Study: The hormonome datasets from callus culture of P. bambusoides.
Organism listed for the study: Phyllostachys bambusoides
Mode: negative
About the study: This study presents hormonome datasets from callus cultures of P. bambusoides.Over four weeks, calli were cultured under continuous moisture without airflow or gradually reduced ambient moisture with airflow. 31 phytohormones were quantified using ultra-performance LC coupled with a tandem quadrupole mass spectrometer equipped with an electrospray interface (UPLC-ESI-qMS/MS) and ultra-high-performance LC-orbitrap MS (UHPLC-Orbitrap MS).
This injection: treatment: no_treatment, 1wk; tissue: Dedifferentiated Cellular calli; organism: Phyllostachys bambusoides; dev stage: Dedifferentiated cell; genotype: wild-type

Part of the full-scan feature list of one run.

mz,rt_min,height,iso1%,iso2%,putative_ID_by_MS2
291.160,6.04,1.8e3,-,-,
291.135,6.07,2.5e4,-,-,
291.091,6.13,1.4e5,-,-,
289.058,6.13,2.2e3,-,-,
289.025,6.14,3.1e3,-,-,
291.181,6.19,3.8e5,-,-,
291.172,6.19,1.0e5,-,-,
289.166,6.19,6.1e6,-,-,
291.161,6.25,1.5e3,-,-,
291.099,6.31,1.7e4,-,-,
289.026,6.31,1.9e3,-,-,
291.072,6.33,1.9e3,-,-,
290.988,6.34,2.2e3,-,-,
289.059,6.36,3.4e3,-,-,
289.075,6.37,1.6e4,-,-,
289.113,6.37,9.3e3,-,-,
291.181,6.39,1.6e5,-,-,
289.120,6.42,4.9e4,-,-,
291.145,6.44,4.3e4,-,-,
289.138,6.46,2.2e3,-,-,
289.149,6.47,7.5e3,-,-,
289.051,6.47,5.6e3,-,-,
289.152,6.47,4.4e3,-,-,
291.091,6.48,4.7e5,-,-,
291.135,6.48,1.1e5,-,-,
291.052,6.50,1.0e4,-,-,
290.988,6.50,1.7e3,-,-,
291.195,6.50,1.6e3,-,-,
289.130,6.51,3.1e5,-,-,
291.160,6.53,1.8e3,-,-,
291.063,6.54,6.1e3,-,-,
289.104,6.56,2.3e3,-,-,
291.181,6.59,1.9e5,-,-,
289.144,6.60,3.6e3,-,-,
291.109,6.61,4.1e4,-,-,
289.166,6.63,1.7e6,-,-,
291.172,6.63,2.7e4,-,-,
290.987,6.67,1.9e3,-,-,
291.052,6.69,2.1e3,-,-,
289.130,6.70,2.2e5,-,-,
291.160,6.73,1.8e3,-,-,
289.084,6.73,1.2e4,-,-,
289.024,6.73,3.5e3,-,-,
291.181,6.77,1.4e5,-,-,
289.152,6.79,6.4e3,-,-,
291.195,6.86,1.5e3,-,-,
289.120,6.87,1.8e4,-,-,
291.096,6.89,7.8e5,-,-,
291.181,6.91,1.0e5,-,-,
289.179,6.91,9.0e3,-,-,
289.183,6.93,1.3e4,-,-,
291.145,6.95,1.8e5,-,-,
289.012,6.99,6.2e3,-,-,
291.181,7.03,1.1e5,-,-,
289.166,7.06,2.5e6,-,-,
291.171,7.06,3.9e4,-,-,
291.135,7.08,1.7e5,-,-,
291.109,7.11,4.1e4,-,-,
289.092,7.11,3.7e5,-,-,
291.073,7.17,1.9e3,-,-,
289.049,7.18,2.2e3,-,-,
291.091,7.20,6.1e4,-,-,
289.108,7.21,7.9e3,-,-,
291.145,7.22,2.9e5,-,-,
291.067,7.25,9.3e3,-,-,
291.171,7.26,6.0e4,-,-,
289.166,7.27,3.5e6,-,-,
291.099,7.30,2.5e4,-,-,
291.051,7.30,4.3e3,-,-,
291.123,7.34,1.7e3,-,-,
289.069,7.34,3.8e3,-,-,
291.161,7.35,1.6e3,-,-,
289.121,7.38,1.4e4,-,-,
291.196,7.39,9.6e2,-,-,
291.154,7.45,1.5e3,-,-,
289.072,7.45,4.0e4,-,-,
291.124,7.47,1.7e3,-,-,
289.130,7.47,2.9e5,-,-,
291.091,7.49,6.6e4,-,-,
137.061,7.53,3.2e3,-,-,
137.029,7.53,1.1e3,-,-,
137.052,7.54,5.8e3,-,-,
137.049,7.54,5.8e3,-,-,
137.097,7.54,1.1e3,-,-,
141.056,7.54,1.8e4,-,-,
137.036,7.55,2.2e3,-,-,
140.986,7.57,3.7e4,-,-,
141.092,7.57,1.3e4,-,-,
141.017,7.62,4.9e4,-,-,
136.991,7.62,3.0e3,-,-,
137.004,7.65,2.5e3,-,-,
140.986,7.65,4.1e4,-,-,
137.020,7.67,3.1e4,-,-,
141.050,7.68,5.8e3,-,-,
140.986,7.72,4.4e4,-,-,
137.036,7.75,3.1e3,-,-,
137.072,7.75,8.2e2,-,-,
137.097,7.78,1.2e3,-,-,
141.056,7.79,1.4e4,-,-,
136.991,7.80,2.6e3,-,-,
137.061,7.81,3.7e3,-,-,
140.986,7.81,4.3e4,-,-,
136.991,7.85,3.3e3,-,-,
137.036,7.85,2.9e3,-,-,
137.021,7.85,1.9e3,-,-,
137.044,7.88,1.3e3,-,-,
140.994,7.89,6.8e2,-,-,
137.061,7.89,3.0e3,-,-,
137.036,7.89,2.9e3,-,-,
140.996,7.93,5.5e2,-,-,
140.986,7.96,4.2e4,-,-,
136.974,7.96,9.6e2,-,-,
141.043,7.99,1.7e3,-,-,
141.065,8.01,9.1e2,-,-,
136.999,8.03,1.4e3,-,-,
137.061,8.04,4.1e3,-,-,
141.050,8.04,7.3e5,-,-,
140.986,8.09,3.8e4,-,-,
137.019,8.10,1.2e3,-,-,
137.024,8.13,2.0e5,-,-,C7H5O3-
140.986,8.15,4.4e4,-,-,
141.031,8.18,4.3e3,-,-,
136.991,8.19,2.9e3,-,-,
137.036,8.20,3.0e3,-,-,
140.986,8.24,4.8e4,-,-,
136.999,8.24,1.3e3,-,-,
137.097,8.27,2.7e3,-,-,
137.044,8.27,1.2e3,-,-,
137.036,8.30,2.7e3,-,-,
141.092,8.31,1.5e4,-,-,
136.991,8.32,2.2e3,-,-,
140.986,8.39,4.2e4,-,-,
141.056,8.39,3.6e4,-,-,
136.991,8.41,2.5e3,-,-,
141.002,8.42,2.2e3,-,-,
137.097,8.44,5.3e2,-,-,
140.986,8.46,4.6e4,-,-,
137.052,8.47,1.0e3,-,-,
136.991,8.48,2.6e3,-,-,
137.044,8.49,9.8e2,-,-,
137.050,8.50,1.5e3,-,-,
137.097,8.54,7.2e2,-,-,
137.036,8.54,2.9e3,-,-,
141.050,8.58,5.9e3,-,-,
140.986,8.59,4.7e4,-,-,
136.991,8.60,3.1e3,-,-,
137.044,8.61,1.2e3,-,-,
141.092,8.62,2.0e4,-,-,
140.986,8.63,4.3e4,-,-,
137.097,8.64,5.8e2,-,-,
137.036,8.65,2.6e3,-,-,
140.986,8.67,4.6e4,-,-,
137.044,8.67,1.2e3,-,-,
347.162,8.72,1.8e5,-,-,
349.214,8.73,1.4e3,-,-,
347.118,8.74,4.8e4,-,-,
349.164,8.74,1.1e3,-,-,
349.133,8.76,8.0e3,-,-,
347.148,8.78,1.9e4,-,-,
347.172,8.81,1.0e6,-,-,
349.187,8.82,1.2e5,-,-,
349.115,8.83,2.5e4,-,-,
347.055,8.84,1.8e3,-,-,
349.177,8.84,1.7e5,-,-,
347.162,8.86,6.0e4,-,-,
347.089,8.88,1.3e5,-,-,
349.151,8.89,7.0e5,-,-,
347.135,8.90,5.2e4,-,-,
349.013,9.00,1.6e3,-,-,
347.125,9.02,6.2e4,-,-,
347.190,9.04,3.0e4,-,-,
349.163,9.06,2.6e6,-,-,
347.099,9.08,4.5e3,-,-,
349.115,9.09,6.5e3,-,-,
347.227,9.10,2.5e3,-,-,
347.153,9.10,2.1e3,-,-,
349.212,9.10,2.5e3,-,-,
347.081,9.11,1.5e4,-,-,
349.177,9.12,1.4e4,-,-,
347.172,9.15,2.8e5,-,-,
349.105,9.18,7.0e3,-,-,
349.094,9.22,2.8e5,-,-,
349.187,9.22,1.9e5,-,-,
347.227,9.23,2.4e3,-,-,
347.054,9.23,1.4e3,-,-,
346.961,9.25,2.4e3,-,-,
349.224,9.32,7.3e3,-,-,
347.198,9.33,5.2e3,-,-,
346.995,9.35,8.6e4,-,-,
347.208,9.35,3.2e4,-,-,
347.126,9.37,4.1e4,-,-,
347.135,9.41,5.6e5,-,-,
349.141,9.42,3.1e4,-,-,
347.162,9.48,7.4e3,-,-,
347.198,9.48,3.0e3,-,-,
179.083,9.60,1.6e3,-,-,
174.049,9.61,1.2e3,-,-,
179.088,9.64,5.6e4,-,-,
179.030,9.67,7.4e2,-,-,
179.119,9.71,3.3e3,-,-,
174.020,9.73,1.5e3,-,-,
173.995,9.82,8.9e2,-,-,
179.046,9.84,3.2e3,-,-,
174.085,9.84,1.2e5,-,-,
178.994,9.85,3.6e3,-,-,
174.122,9.89,1.1e4,-,-,
179.056,9.91,5.5e3,-,-,
174.097,9.92,1.9e3,-,-,
174.049,9.94,1.1e3,-,-,
178.978,9.97,2.7e4,-,-,
179.108,10.00,2.3e3,-,-,
174.049,10.04,9.3e2,-,-,
173.926,10.06,7.9e2,-,-,
173.995,10.06,7.9e2,-,-,
179.035,10.09,1.5e5,-,-,
179.048,10.13,4.6e4,-,-,
179.108,10.16,1.1e3,-,-,
179.083,10.21,1.3e3,-,-,
173.995,10.21,8.9e2,-,-,
179.010,10.25,1.2e4,-,-,
179.119,10.29,4.4e3,-,-,
178.958,10.30,7.2e2,-,-,
179.108,10.32,1.1e3,-,-,
174.097,10.32,2.4e3,-,-,
174.049,10.36,1.4e3,-,-,
173.995,10.37,1.2e3,-,-,
174.122,10.39,6.1e3,-,-,
179.072,10.44,4.1e4,-,-,
173.926,10.48,7.9e2,-,-,
174.049,10.49,7.8e2,-,-,
173.995,10.50,7.0e2,-,-,
174.049,10.56,1.3e3,-,-,
179.079,10.58,2.8e3,-,-,
179.065,10.58,9.1e2,-,-,
179.079,10.59,4.6e3,-,-,
179.087,10.62,6.6e5,-,-,
174.085,10.65,5.8e4,-,-,
174.110,10.69,1.4e3,-,-,
174.041,10.71,2.3e3,-,-,
174.056,10.74,4.6e3,-,-,
173.926,10.76,7.3e2,-,-,
174.049,10.77,1.0e3,-,-,
173.995,10.82,7.5e2,-,-,
174.049,10.85,1.2e3,-,-,
179.075,10.87,1.2e3,-,-,
179.108,10.90,9.8e2,-,-,
178.958,10.90,5.9e2,-,-,
178.999,10.99,4.1e3,-,-,
179.062,10.99,1.6e3,-,-,
179.071,11.03,4.6e5,-,-,
174.110,11.04,2.6e3,-,-,
174.122,11.05,1.7e4,-,-,
178.943,11.07,9.5e2,-,-,
174.085,11.12,2.0e4,-,-,
179.082,11.15,8.1e2,-,-,
174.077,11.17,7.4e3,-,-,
174.056,11.22,3.2e3,-,-,
174.122,11.22,2.5e4,-,-,
179.071,11.23,4.0e5,-,-,
174.092,11.26,1.4e3,-,-,
173.926,11.27,6.8e2,-,-,
173.995,11.28,1.2e3,-,-,
173.995,11.32,8.8e2,-,-,
178.943,11.36,9.3e2,-,-,
174.077,11.39,1.1e3,-,-,
179.035,11.40,9.1e5,-,-,
173.995,11.41,1.1e3,-,-,
179.108,11.45,1.5e3,-,-,
174.049,11.45,1.1e3,-,-,
179.083,11.45,9.5e2,-,-,
178.943,11.48,6.5e2,-,-,
269.067,11.52,2.3e3,-,-,
269.139,11.57,1.8e5,-,-,
263.112,11.57,1.4e4,-,-,
263.140,11.60,1.1e3,-,-,
269.115,11.64,9.5e2,-,-,
263.093,11.67,8.8e4,-,-,
269.249,11.70,1.6e3,-,-,
263.140,11.71,8.9e2,-,-,
269.123,11.73,4.0e3,-,-,
262.935,11.75,1.6e3,-,-,
263.069,11.80,2.1e3,-,-,
263.140,11.82,2.0e3,-,-,
269.176,11.82,3.5e3,-,-,
263.150,11.82,6.1e3,-,-,
269.059,11.83,2.6e3,-,-,
262.935,11.86,1.1e3,-,-,
263.041,11.87,1.5e3,-,-,
269.249,11.87,1.8e3,-,-,
269.044,11.92,2.2e3,-,-,
269.249,11.95,1.4e3,-,-,
269.025,11.96,1.0e3,-,-,
262.934,11.98,1.6e3,-,-,
263.140,12.01,1.3e3,-,-,
269.176,12.02,7.1e3,-,-,
263.093,12.05,5.9e4,-,-,
269.167,12.07,9.6e3,-,-,
269.123,12.07,1.3e3,-,-,
262.935,12.10,1.8e3,-,-,
269.212,12.13,6.2e3,-,-,
269.115,12.14,4.2e3,-,-,
263.129,12.15,1.8e4,-,-,
263.068,12.15,2.3e3,-,-,
269.006,12.15,1.2e3,-,-,
269.123,12.16,1.4e3,-,-,
263.112,12.19,9.2e3,-,-,
269.103,12.20,3.0e5,-,-,
263.140,12.22,1.5e3,-,-,
269.176,12.29,2.1e4,-,-,
269.123,12.31,4.0e3,-,-,
263.150,12.34,3.0e5,-,-,
269.059,12.36,3.0e3,-,-,
269.093,12.40,1.0e4,-,-,
269.159,12.42,7.9e3,-,-,
262.976,12.42,2.6e3,-,-,
269.046,12.42,4.8e3,-,-,
263.104,12.47,6.6e5,-,-,
268.980,12.49,1.1e3,-,-,
269.150,12.50,6.0e3,-,-,
269.082,12.53,1.3e3,-,-,
269.059,12.54,2.5e3,-,-,
269.114,12.54,9.0e2,-,-,
269.249,12.58,1.4e3,-,-,
263.093,12.61,2.8e6,-,-,
269.067,12.61,2.1e3,-,-,
269.139,12.67,1.7e5,-,-,
263.035,12.68,2.1e3,-,-,
263.042,12.69,1.1e3,-,-,
269.082,12.69,5.4e3,-,-,
269.059,12.69,2.5e3,-,-,
269.150,12.71,9.6e3,-,-,
263.042,12.74,8.2e2,-,-,
262.976,12.74,1.2e3,-,-,
269.046,12.77,2.9e3,-,-,
262.934,12.77,7.8e2,-,-,
263.150,12.80,1.5e4,-,-,
262.934,12.85,1.3e3,-,-,
263.129,12.88,6.3e4,-,-,
269.176,12.91,3.1e4,-,-,
269.060,12.94,2.7e3,-,-,
263.140,12.95,1.3e3,-,-,
269.103,12.97,5.6e4,-,-,
269.046,12.99,4.6e3,-,-,
269.248,12.99,9.6e2,-,-,
262.976,13.00,1.5e3,-,-,
263.041,13.01,1.6e3,-,-,
263.177,13.04,2.2e3,-,-,
269.166,13.07,1.3e6,-,-,
269.175,13.12,2.7e4,-,-,
263.129,13.12,3.1e5,-,-,
269.046,13.16,3.9e3,-,-,
263.025,13.18,3.3e3,-,-,
269.025,13.18,2.4e3,-,-,
269.006,13.18,1.2e3,-,-,
262.935,13.20,1.6e3,-,-,
269.139,13.21,1.8e5,-,-,
269.123,13.24,3.4e3,-,-,
269.059,13.25,1.6e3,-,-,
269.088,13.28,1.4e4,-,-,
268.999,13.30,6.6e4,-,-,
263.035,13.36,1.9e3,-,-,
263.177,13.36,7.6e2,-,-,
269.176,13.39,2.3e4,-,-,
262.934,13.39,1.7e3,-,-,
263.140,13.43,1.1e3,-,-,
269.159,13.43,2.4e3,-,-,
269.115,13.43,1.4e3,-,-,
263.042,13.45,1.2e3,-,-,
269.067,13.45,1.8e3,-,-,
263.069,13.46,1.8e3,-,-,
269.167,13.47,2.2e3,-,-,
269.067,13.51,1.9e3,-,-,
269.249,13.52,1.1e3,-,-,
263.140,13.53,1.2e3,-,-,
268.999,13.54,2.6e4,-,-,
263.056,13.55,3.0e3,-,-,
269.082,13.55,5.6e3,-,-,
263.041,13.56,1.5e3,-,-,
263.077,13.57,6.1e3,-,-,
269.006,13.59,1.3e3,-,-,
262.935,13.64,2.2e3,-,-,
269.176,13.66,2.3e4,-,-,
269.115,13.70,1.9e3,-,-,
269.249,13.71,1.5e3,-,-,
262.976,13.71,1.0e3,-,-,
263.056,13.72,2.1e3,-,-,
262.988,13.74,1.3e4,-,-,
269.067,13.74,1.8e3,-,-,
268.999,13.77,1.5e3,-,-,
263.149,13.77,4.8e3,-,-,
263.140,13.85,1.7e3,-,-,
263.056,13.87,2.4e3,-,-,
269.082,13.88,3.8e4,-,-,
269.176,13.88,2.8e4,-,-,
263.041,13.94,1.8e3,-,-,
269.059,13.99,2.9e3,-,-,
269.123,14.01,2.4e3,-,-,
269.249,14.03,1.1e3,-,-,
269.067,14.04,1.5e3,-,-,
263.140,14.08,2.2e3,-,-,
